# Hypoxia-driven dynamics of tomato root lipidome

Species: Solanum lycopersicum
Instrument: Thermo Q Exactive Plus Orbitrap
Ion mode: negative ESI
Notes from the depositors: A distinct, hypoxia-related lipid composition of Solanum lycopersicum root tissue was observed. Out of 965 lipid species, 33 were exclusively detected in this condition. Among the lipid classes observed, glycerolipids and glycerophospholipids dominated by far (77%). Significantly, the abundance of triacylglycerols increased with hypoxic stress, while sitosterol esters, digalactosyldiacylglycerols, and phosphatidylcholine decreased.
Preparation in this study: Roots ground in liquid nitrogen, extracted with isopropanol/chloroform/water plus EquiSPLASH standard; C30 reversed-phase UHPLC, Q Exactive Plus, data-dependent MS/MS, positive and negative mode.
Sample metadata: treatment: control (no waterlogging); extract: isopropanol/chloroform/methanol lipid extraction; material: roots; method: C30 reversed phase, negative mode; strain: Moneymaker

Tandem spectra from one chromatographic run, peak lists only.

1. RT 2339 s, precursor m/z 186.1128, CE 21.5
strong (>30%): 125.0959 142.8972 158.8921 186.1128
medium (5-30%): 99.9247
weak (<5%): 51.0677 56.0351 62.0860 80.8967

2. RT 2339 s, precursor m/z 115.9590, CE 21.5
strong (>30%): 99.9244
medium (5-30%): 70.0216

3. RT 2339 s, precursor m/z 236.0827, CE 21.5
strong (>30%): 91.9300 103.9188 176.0248 178.0403
medium (5-30%): 87.0492 174.0089 188.9118 194.0486 199.8507 203.9400 236.0840

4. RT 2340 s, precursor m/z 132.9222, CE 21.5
strong (>30%): 115.9194
medium (5-30%): 100.9321 116.9196 132.9222

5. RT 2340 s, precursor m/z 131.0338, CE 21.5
strong (>30%): 99.9243 113.9249
medium (5-30%): 85.0647 87.0436 98.9378 131.0336
weak (<5%): 59.0123 69.0328 113.0228

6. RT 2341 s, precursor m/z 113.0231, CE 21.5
strong (>30%): 68.9943
weak (<5%): 69.3554

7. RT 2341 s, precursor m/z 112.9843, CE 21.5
strong (>30%): 68.9943
medium (5-30%): 112.9843

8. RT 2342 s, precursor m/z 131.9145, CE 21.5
strong (>30%): 115.9194
medium (5-30%): 99.9244 100.9322
weak (<5%): 70.9011

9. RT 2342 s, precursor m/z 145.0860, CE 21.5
strong (>30%): 100.9322 115.9194
medium (5-30%): 99.9243 101.9324 116.9195
weak (<5%): 83.0487 101.0594 116.9273 145.0855

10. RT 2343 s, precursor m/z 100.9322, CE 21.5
strong (>30%): 100.9322
medium (5-30%): 99.9244 100.9246
weak (<5%): 100.9019 100.9658 101.0230

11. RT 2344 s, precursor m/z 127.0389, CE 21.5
strong (>30%): 83.0486 107.8916 121.9699 127.0386

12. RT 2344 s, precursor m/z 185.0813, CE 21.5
strong (>30%): 140.8989 141.0910 156.8937
medium (5-30%): 123.0802 125.0958 185.0810
weak (<5%): 77.0384 97.0643 99.9248 117.8878 118.9991
